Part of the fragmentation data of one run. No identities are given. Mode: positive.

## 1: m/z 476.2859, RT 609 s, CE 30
433.9162 100
438.6743 97
404.7051 93
111.1359 91

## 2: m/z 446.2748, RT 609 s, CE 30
102.1270 100
215.7201 98
152.7915 95
427.8095 91
412.9799 89
129.2250 88
50.2031 81

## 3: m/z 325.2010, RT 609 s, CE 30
206.5590 100
221.8366 92
50.3230 88
216.1767 83
114.5510 80
66.5917 63

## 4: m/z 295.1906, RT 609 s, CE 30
173.0404 100
143.9985 94
281.0823 90

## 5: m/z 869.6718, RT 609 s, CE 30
184.0741 100
702.8316 49
145.9078 48
100.8597 42

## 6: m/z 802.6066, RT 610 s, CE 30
184.0733 100
744.5511 6
341.1830 5

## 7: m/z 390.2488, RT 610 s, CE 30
149.0232 100
59.5147 13
340.7968 12
202.0661 12
51.4759 11

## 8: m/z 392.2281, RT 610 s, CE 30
149.0233 100
150.0262 52
167.0339 14
113.0607 10
268.7500 9
74.0172 8
124.0810 8
326.0189 8

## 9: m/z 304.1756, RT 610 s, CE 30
65.1000 100
54.2375 94
59.9403 93
54.5403 91
103.0983 90

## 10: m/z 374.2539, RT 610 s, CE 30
60.5067 100
143.9034 96
169.8903 95
65.9486 94
234.3271 89
55.1462 88
223.3325 87
52.4561 87

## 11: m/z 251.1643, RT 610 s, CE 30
108.0118 100
185.5288 91
120.8805 86
210.5509 80
96.0227 79
111.7474 79

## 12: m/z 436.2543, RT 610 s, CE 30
149.0236 100
132.9386 77
52.0160 77
55.0683 71

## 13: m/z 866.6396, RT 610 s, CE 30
184.0733 100
808.5881 5
248.9022 4
102.1279 4

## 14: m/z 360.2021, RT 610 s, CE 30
249.8452 100
233.9717 96
51.6342 85
50.6974 79

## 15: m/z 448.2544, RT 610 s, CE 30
88.1122 100
247.2622 75
80.0012 71
208.9749 71

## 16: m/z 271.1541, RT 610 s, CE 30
163.3976 100
85.0249 99
157.8579 96
85.0492 87

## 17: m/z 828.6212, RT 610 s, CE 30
184.0735 100
770.5591 7
146.9814 6
140.1424 6
157.8786 5
642.3054 5
187.0247 5

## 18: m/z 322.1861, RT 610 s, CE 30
238.3415 100
130.5443 85
53.8821 84
118.8483 82
83.3446 77
213.1494 75
148.5528 72

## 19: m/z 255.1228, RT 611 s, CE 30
79.4401 100
160.0221 92
66.6359 88
52.7852 84
78.7345 84
217.1187 80
159.5933 77
174.5479 77
89.0157 76

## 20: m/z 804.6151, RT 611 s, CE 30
621.4855 100
146.9817 86
745.4785 32
86.0963 25
599.5048 19
622.4894 16
184.0736 13
746.4844 4

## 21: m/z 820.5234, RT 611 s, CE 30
184.0733 100
86.0963 5

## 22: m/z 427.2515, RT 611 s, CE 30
427.2502 100
229.0031 26
279.0912 22
265.0751 22
210.9925 19
247.0640 18
194.9964 18
197.0115 14
93.0845 12
279.0568 11

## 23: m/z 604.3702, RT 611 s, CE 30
427.2524 100
428.2561 12
72.5324 12
90.4752 11
106.7992 11
153.5493 11
241.3712 10
199.5622 10
84.8587 10
173.3117 9

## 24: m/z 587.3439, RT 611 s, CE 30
427.2501 100
71.3762 20
106.6219 19
88.4901 19
296.5764 19
111.7861 19
468.6840 18
236.9199 18

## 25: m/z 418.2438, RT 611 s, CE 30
64.1815 100
306.5700 99
57.0211 95
181.6886 93
158.7374 93
55.6259 91
52.9443 89
61.7285 84
123.7446 83

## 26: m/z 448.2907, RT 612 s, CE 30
88.1126 100
431.3732 87
390.8705 69
123.9183 65

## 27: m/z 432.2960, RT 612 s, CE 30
88.1121 100
101.3549 83
86.4308 82
184.7090 76
64.8266 66

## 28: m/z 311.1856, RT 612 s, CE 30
109.1013 100
58.8224 89
82.8916 82
183.0422 75

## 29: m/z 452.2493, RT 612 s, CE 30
133.0855 100
101.9328 80
98.9516 70
286.7740 70

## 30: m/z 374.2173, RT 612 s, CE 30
68.8889 100
193.1295 96
300.9872 94
142.0788 93

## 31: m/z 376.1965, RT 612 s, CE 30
88.1122 100
101.0595 58
119.9874 56
74.8997 55

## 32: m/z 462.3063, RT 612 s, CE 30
50.0493 100
89.9434 98
101.0875 95
184.3729 91
56.1094 90
100.6678 90

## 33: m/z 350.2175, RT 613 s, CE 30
65.9984 100
329.6684 96
315.1052 89
53.0421 76

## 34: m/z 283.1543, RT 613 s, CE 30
86.3356 100
84.1765 89
111.9222 85

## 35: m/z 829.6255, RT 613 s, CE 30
647.5013 100
184.0732 96
146.9818 67
771.4755 29
625.5200 19
185.0767 12
685.4846 6
377.8631 6
304.9822 5
89.1028 5

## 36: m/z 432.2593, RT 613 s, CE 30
88.1122 100
276.2908 77
68.0562 77
399.7283 75
187.9396 73

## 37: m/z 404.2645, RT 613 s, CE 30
391.1189 100
261.8197 91
62.0388 88
88.1123 87

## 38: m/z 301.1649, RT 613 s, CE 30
227.7111 100
214.1543 92
192.9642 91
133.1599 86
136.3155 85

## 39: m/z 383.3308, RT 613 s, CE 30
383.3291 100
289.9673 27
219.8985 26
200.0667 24

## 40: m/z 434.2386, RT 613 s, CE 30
97.7977 100
134.2321 94
122.9125 90
66.6904 87
122.5150 86
88.8055 86
369.5657 86
123.5667 85
77.5727 83
75.9350 82

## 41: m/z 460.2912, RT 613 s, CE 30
159.0654 100
102.1275 79
383.3138 66
134.0368 64
93.9766 58
95.0598 57

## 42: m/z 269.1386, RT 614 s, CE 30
69.5666 100
258.4153 98
55.1891 94
56.8890 92

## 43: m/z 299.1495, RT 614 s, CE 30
284.0677 100
177.1100 98
125.0954 97
72.0553 89
72.9599 87
68.1017 87
136.1570 84

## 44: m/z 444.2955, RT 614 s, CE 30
271.8624 100
131.8985 95
119.6354 92
107.5546 90
94.5433 83

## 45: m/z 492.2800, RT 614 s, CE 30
114.4762 100
339.4270 96
242.6045 94
166.3195 92
56.5593 91
60.0356 88

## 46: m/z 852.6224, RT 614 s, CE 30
184.0732 100
794.5677 6

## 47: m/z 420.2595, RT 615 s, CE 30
104.9801 100
52.5400 96
136.2126 94
106.6064 92
129.5277 88
55.5666 81

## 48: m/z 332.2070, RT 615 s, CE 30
145.9220 100
214.3679 95
180.2248 86
123.7265 84
68.1596 83
73.6282 82

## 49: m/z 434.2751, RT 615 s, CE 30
136.0121 100
167.8856 90
428.0523 87
55.0206 79

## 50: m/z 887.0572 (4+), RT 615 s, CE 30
887.0594 100
770.5717 59
655.5837 31
920.4531 30
788.9932 30
300.0134 28
461.7738 28

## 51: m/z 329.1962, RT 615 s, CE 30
225.1145 100
78.4850 88
83.1281 87
239.4610 84
146.4823 82
301.2143 81
52.6758 81

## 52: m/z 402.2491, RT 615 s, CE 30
50.1144 100
88.1116 97
51.3506 90
67.0775 85
102.1274 80
61.3618 77
135.3504 77

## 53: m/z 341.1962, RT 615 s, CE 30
101.6802 100
66.4971 99
64.4796 92
110.8033 87
99.1975 85
94.6683 83

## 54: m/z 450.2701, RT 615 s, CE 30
60.0810 100
51.1489 95
122.2521 90
105.7569 87
102.0453 86
114.8832 84
110.1638 83

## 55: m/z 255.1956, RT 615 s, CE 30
95.0860 100
195.1350 99
239.6392 95
230.3771 90
168.5141 88
213.7108 82
159.5015 81
87.1973 79
197.2471 78

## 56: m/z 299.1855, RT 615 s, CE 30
188.2296 100
124.9001 95
174.9228 88
121.1495 73

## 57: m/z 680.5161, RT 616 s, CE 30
480.6849 100
200.1217 93
144.1698 85
294.8954 78

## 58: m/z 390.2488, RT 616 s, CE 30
149.0234 100
387.2666 15
358.7787 15

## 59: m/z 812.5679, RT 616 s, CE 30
184.0732 100
185.0764 33
186.0778 27
146.9816 6
86.0964 6
633.4869 4

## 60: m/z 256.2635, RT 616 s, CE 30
256.2628 100
243.7752 17
226.3435 17
183.4266 17
61.1632 16
104.6221 16
97.4955 15

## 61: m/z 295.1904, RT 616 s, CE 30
163.6233 100
151.8500 98
114.0410 97
51.2545 91

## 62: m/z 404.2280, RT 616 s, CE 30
88.1125 100
68.8405 77
227.2779 72
252.4196 68
126.9434 62

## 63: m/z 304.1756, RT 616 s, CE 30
50.6449 100
104.9277 97
54.2454 92
95.1525 90
226.0729 90
99.9586 85
199.2738 81
161.5676 78

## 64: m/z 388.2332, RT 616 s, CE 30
88.1119 100
102.1759 55
107.4308 55
194.7797 51
106.2766 51
90.1987 49
169.0459 46
116.3776 45
59.5627 44

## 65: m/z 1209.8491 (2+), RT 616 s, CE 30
184.0728 100
633.4841 23
816.5594 18
1404.4381 17
776.0355 15
200.4749 15
226.6215 14

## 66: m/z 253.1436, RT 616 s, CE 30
174.9500 100
71.8017 79

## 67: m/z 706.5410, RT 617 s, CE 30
184.0733 100
564.2917 48
570.8665 44

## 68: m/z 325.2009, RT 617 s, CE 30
125.4734 100
130.6652 75
55.7265 75
68.8313 69
92.5035 67

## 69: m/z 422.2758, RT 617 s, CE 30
98.2075 100
60.4162 93
211.1507 90
149.5941 90
129.6894 88
84.5573 83
130.1250 80

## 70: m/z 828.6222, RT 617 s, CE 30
184.0732 100
770.5754 8

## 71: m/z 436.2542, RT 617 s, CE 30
149.0239 100
274.1567 38
124.9366 37
173.9519 36

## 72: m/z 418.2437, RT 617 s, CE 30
88.1127 100
86.6070 96
113.7039 87
152.2124 87
187.9772 86
54.5651 85
54.5597 78

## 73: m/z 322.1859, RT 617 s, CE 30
63.5076 100
57.3507 96
68.6976 89
65.1257 83
93.6985 83
124.2050 81
150.7930 80
95.4290 79

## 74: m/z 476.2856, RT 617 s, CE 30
316.9926 100
102.1276 99
174.7831 89
114.0427 88

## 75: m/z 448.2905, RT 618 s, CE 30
88.1122 100
81.8389 69
224.4354 61
78.5405 60
402.7377 56
109.0655 55
51.1495 54
65.5881 53
66.7891 53
66.5090 51

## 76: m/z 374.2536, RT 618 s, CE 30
104.6698 100
134.4851 93
50.8202 93
183.6985 92
188.3335 84
198.4928 83
59.6516 83
68.9941 77
100.3822 74

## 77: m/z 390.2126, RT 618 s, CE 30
149.0232 100
63.7581 16
82.7768 13
98.8037 12
54.2915 12
94.1872 11
143.6907 11
220.4406 11

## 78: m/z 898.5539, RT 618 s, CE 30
633.4862 100
816.5532 74
757.4843 65
146.9819 42
205.0732 36
567.3917 36
497.8611 36
607.6406 34

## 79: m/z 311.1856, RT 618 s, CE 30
198.1487 100
77.4253 98
161.5629 89
129.9700 88
66.5421 87
135.5529 86
82.4021 83
50.3736 76

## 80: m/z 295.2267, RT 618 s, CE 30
148.5892 100
156.9375 96
210.7406 94
52.3974 94
183.3138 92
57.3136 92
209.0550 89
121.0295 87
97.4909 87

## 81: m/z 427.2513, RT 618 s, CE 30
427.2536 100
254.7548 58
102.3071 55
120.5255 54
57.3358 51
81.4232 46

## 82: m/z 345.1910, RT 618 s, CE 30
76.6933 100
88.3861 91
194.5290 85

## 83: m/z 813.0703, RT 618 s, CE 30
184.0732 100
185.0760 32
186.0775 30
86.0967 13
146.9821 8
633.4847 5
396.4676 5
647.5162 4
519.1658 4

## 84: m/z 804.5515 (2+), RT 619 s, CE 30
621.4857 100
745.4788 58
804.5514 45
184.0734 24
599.5001 23
622.4917 11
746.4809 5
979.2487 4

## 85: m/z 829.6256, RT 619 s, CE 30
647.5010 100
184.0733 99
146.9818 76
771.4850 28
625.5184 25
185.0771 9
647.3611 4
121.1009 4
119.0838 4

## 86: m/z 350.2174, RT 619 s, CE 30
99.0446 100
65.1731 90

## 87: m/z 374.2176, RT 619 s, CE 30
210.8760 100
67.9355 97
122.9130 91
203.0658 81

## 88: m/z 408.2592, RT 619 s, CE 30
265.9429 100
193.7956 94
343.2968 88
228.0450 81
117.0870 72

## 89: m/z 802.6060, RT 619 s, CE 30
184.0731 100
612.9451 13
659.8044 13
264.2988 13
157.0145 11
176.1983 10

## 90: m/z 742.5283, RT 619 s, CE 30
601.5109 100
600.5088 53
184.0731 49
81.0704 24
676.3459 21
264.2409 20
95.0857 20
467.9312 18

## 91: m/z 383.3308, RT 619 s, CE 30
383.3302 100
321.6958 32
222.8286 31
121.1025 31

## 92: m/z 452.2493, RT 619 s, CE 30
445.3691 100
115.8469 93
131.9215 92
69.0891 88

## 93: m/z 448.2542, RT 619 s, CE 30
88.1119 100
196.5141 43
176.2911 42
99.8134 38
51.4514 38

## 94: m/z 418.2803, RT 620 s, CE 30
50.2711 100
61.7820 97
175.3339 97
135.2281 97
73.5753 95
105.3405 95

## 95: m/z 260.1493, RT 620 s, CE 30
207.1014 100
228.7282 80
140.3546 79
128.4034 79

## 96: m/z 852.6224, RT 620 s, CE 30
184.0731 100
794.5745 6

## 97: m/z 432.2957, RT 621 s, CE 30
88.1119 100
102.1279 44
287.2631 39
248.3680 35
182.4106 35

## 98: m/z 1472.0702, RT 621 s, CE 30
184.0733 100
770.5776 7
577.8350 5
402.7509 5
256.0449 5
240.2549 5

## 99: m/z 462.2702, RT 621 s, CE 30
99.3718 100
407.0980 91
62.4996 87
145.0116 84
239.1184 83
90.2125 83

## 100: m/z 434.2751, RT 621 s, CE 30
272.8146 100
198.1908 96
74.0271 91
73.0765 88

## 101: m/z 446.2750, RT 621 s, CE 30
88.1121 100
108.6338 73
117.1778 68
102.1279 68
62.6268 64
325.6498 61

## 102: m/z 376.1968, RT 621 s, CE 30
88.1117 100
182.9565 90
90.1270 89
126.8712 87

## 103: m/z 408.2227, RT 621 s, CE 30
51.9110 100
53.3901 88
165.3909 85
147.9548 81

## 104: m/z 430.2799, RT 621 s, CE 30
88.1123 100
98.1649 77
181.5656 70
272.9881 68
59.8301 67
50.1645 67

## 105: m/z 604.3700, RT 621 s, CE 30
427.2514 100
334.3985 29
231.8592 28
77.9671 27
87.0393 26
492.1865 25

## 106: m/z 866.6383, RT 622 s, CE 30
184.0732 100
808.5826 6

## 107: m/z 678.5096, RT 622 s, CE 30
119.0853 100
359.2575 99
131.0854 74
145.1024 61
95.0853 60
105.0699 58
201.1631 57
81.0693 55
91.0543 54
117.0690 45

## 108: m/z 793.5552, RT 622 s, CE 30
184.0733 100
146.9818 5
86.0964 4
610.4891 4

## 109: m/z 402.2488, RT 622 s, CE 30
88.1121 100
62.9921 86
108.3859 85
210.3926 82
105.2984 76

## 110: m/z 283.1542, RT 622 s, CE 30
230.0760 100
223.3583 85
114.2720 83
142.2694 80
85.1522 80
51.3892 79
107.2309 72

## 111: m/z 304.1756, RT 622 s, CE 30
79.4040 100
51.2646 97

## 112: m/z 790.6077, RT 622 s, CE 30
184.0726 100
133.0868 13
635.5612 13
680.0881 13
119.9611 12
544.6577 11

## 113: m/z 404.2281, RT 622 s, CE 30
88.1121 100
304.0116 51
52.0821 49
144.9222 44
150.8416 42

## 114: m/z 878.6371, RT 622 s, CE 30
184.0732 100
588.8377 9
337.0452 8
145.9750 8
142.9200 6

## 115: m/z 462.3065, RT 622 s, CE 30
440.6583 100
361.8583 84
57.0486 76
276.0891 75
323.8362 71

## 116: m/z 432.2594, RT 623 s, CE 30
88.1119 100
159.0656 44
139.9459 39
319.8297 37
331.8171 32
67.9171 32

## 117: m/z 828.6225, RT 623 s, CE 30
184.0731 100
504.3430 6
638.2401 5
193.3057 5
241.4521 5
195.4736 5
207.7293 4

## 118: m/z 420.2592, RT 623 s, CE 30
373.1457 100
231.2942 96
174.8294 93
76.0195 85

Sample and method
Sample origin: Caenorhabditis elegans
Acquired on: Thermo Orbitrap ID-X Tribrid
Study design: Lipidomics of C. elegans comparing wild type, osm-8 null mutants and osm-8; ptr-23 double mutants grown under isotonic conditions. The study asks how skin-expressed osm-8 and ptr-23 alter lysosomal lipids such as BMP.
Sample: genotype: osm-8(dr170) ptr-23(dr180) double mutant; medium: NGM plates with OP50, 51 mM NaCl; time: day 1 adult; material: whole worms (day 1 adults); method: positive mode lipidomics, C18
Dataset: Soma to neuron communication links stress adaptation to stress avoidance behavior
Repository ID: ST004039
